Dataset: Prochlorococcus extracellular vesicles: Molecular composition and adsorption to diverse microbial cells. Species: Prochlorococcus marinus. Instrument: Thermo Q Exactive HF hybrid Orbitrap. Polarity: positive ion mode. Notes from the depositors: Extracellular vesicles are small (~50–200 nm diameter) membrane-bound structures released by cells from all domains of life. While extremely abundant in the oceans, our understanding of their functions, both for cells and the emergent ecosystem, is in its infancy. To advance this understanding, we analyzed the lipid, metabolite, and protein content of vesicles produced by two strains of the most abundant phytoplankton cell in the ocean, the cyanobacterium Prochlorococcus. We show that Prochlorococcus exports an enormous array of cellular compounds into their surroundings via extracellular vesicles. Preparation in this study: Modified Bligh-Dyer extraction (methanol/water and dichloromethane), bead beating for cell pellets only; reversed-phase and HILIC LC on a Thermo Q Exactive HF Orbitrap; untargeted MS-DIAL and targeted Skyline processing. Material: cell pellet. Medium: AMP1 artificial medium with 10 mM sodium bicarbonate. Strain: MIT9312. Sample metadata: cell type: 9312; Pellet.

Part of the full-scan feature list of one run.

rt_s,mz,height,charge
185,200.165,8.4e5,-
194,298.097,1.5e6,-
196,123.056,1.9e6,1
209,171.149,1.8e6,-
233,140.082,1.5e6,1
252,244.081,2.5e6,1
253,222.099,7.0e6,1
258,150.112,1.7e6,1
260,244.264,7.6e5,1
275,88.076,1.3e6,1
305,141.113,7.3e7,1
305,142.111,1.1e6,-
316,268.104,1.5e7,1
316,181.097,1.7e6,-
323,128.954,4.5e6,-
323,273.094,1.1e6,-
323,144.927,1.1e6,-
327,136.062,6.1e7,1
327,137.059,1.1e6,1
334,202.180,1.9e6,1
362,196.083,9.3e6,1
362,218.065,8.7e5,-
373,185.165,8.8e5,1
385,166.086,1.6e6,1
387,120.081,1.1e6,1
405,118.123,6.6e7,1
405,100.113,4.2e6,-
410,114.092,8.7e5,-
420,161.092,7.3e5,-
434,95.061,1.5e6,-
440,112.051,1.3e7,1
440,223.094,7.9e5,1
445,148.097,6.3e6,1
445,225.207,7.3e5,-
450,132.102,5.0e6,1
450,164.057,4.9e6,1
450,186.039,1.5e6,1
456,202.180,1.6e6,1
458,182.067,6.3e6,1
470,142.111,1.3e6,-
